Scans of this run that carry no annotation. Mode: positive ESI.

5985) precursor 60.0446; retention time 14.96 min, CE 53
60.0448,142
60.0561,1000
60.0812,183

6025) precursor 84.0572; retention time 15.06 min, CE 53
52.9928,252
56.0499,1000
68.0605,215
74.0966,219

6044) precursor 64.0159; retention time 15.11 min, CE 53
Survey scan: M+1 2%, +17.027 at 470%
52.9228,538
56.1907,530
57.3971,660
59.0809,550
60.6151,747
62.0987,641
64.0186,1000

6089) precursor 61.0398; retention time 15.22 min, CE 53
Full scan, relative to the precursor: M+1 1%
61.0401,1000
61.0845,20

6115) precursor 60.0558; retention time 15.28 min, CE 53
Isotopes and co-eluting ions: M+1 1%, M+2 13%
60.0449,145
60.0561,1000
60.0812,184

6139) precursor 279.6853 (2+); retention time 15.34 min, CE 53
58.0656,1000
69.0340,131
70.0655,740
84.0811,481
103.0547,109
120.0814,174
125.0155,176
183.1505,97
279.6873,356
502.6763,103

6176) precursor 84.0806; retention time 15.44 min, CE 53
56.0499,630
84.0809,1000

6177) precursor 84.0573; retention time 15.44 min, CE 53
56.0501,1000

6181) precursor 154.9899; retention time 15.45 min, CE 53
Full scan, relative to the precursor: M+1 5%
99.4356,867
118.0629,1000

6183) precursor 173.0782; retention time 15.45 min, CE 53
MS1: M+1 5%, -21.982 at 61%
50.7351,189
50.8964,175
56.8391,163
62.7046,197
69.4523,218
69.7531,166
86.0968,1000
104.1898,196
173.0800,266

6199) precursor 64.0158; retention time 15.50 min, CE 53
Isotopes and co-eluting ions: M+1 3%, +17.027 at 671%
51.9511,892
52.1307,892
52.3150,1000
52.6097,801
53.9240,873
54.1581,933
54.2113,814
57.2169,940
61.7347,855
64.0184,959

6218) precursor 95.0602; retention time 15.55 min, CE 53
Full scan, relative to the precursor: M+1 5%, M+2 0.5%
54.0344,1000
95.0607,62

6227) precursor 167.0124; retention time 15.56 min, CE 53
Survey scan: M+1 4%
60.0512,668
81.0452,656
91.9503,833
126.0190,1000
129.1567,798

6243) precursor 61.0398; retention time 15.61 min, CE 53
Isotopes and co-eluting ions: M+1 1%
50.1735,13
54.4372,11
56.7389,11
57.5276,12
61.0401,1000

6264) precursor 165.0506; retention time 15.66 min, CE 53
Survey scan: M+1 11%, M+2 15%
56.0957,521
66.8289,452
71.1907,509
72.5447,626
74.4085,551
119.0192,965
125.0154,1000
145.7724,582

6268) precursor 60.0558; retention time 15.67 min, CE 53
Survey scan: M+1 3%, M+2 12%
60.0448,141
60.0561,1000
60.0812,184

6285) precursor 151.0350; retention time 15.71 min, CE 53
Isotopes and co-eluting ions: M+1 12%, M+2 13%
51.2838,496
86.9932,692
91.4613,680
105.0036,1000
116.3987,612

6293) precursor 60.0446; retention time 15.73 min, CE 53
60.0449,147
60.0561,1000
60.0812,200

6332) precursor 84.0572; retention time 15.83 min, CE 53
56.0500,1000
72.0648,172
78.9620,203

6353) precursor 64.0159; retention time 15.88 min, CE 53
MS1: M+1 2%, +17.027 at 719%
55.0997,664
59.2500,885
61.2425,817
64.0184,1000

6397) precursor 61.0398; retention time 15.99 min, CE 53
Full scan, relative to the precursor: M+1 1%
53.3006,10
61.0401,1000

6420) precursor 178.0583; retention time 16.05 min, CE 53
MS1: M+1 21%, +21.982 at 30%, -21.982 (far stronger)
75.8992,228
91.0544,522
96.0444,309
126.9755,254
131.8864,255
178.0592,1000

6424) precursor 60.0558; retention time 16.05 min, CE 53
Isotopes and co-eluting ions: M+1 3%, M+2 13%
60.0448,156
60.0561,1000
60.0812,218

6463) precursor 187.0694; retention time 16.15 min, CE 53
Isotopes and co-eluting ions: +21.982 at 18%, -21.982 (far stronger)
50.4417,396
58.5937,352
70.1360,427
71.1326,450
93.4429,444
97.4738,416
105.6773,412
187.0705,1000

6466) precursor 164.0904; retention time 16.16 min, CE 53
60.0570,455
88.0602,328
88.0649,497
88.0712,177
89.0681,618
99.0525,329
100.0558,313
117.0761,1000
117.0828,426
118.0795,988

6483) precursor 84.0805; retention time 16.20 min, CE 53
56.0500,744
84.0811,1000

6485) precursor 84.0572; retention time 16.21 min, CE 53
56.0499,1000
57.0532,281
63.8932,178

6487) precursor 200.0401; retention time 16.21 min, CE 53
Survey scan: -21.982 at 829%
70.0152,382
158.0491,449
190.1057,400
200.0415,1000

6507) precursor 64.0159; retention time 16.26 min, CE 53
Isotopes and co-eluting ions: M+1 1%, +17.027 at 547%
55.4986,614
59.4848,607
64.0185,1000

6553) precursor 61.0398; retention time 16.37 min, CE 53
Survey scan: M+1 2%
51.2009,11
53.6015,12
57.3272,11
61.0401,1000

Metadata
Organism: Rattus norvegicus
Instrument: Thermo Q Exactive Orbitrap
Preparation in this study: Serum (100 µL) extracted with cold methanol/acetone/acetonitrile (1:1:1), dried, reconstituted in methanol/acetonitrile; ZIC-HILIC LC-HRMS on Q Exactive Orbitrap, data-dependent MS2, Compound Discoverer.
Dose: 15 mg/kg/day
Health: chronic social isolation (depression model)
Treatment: fluoxetine
Time: 3 weeks treatment
Material: serum
Study: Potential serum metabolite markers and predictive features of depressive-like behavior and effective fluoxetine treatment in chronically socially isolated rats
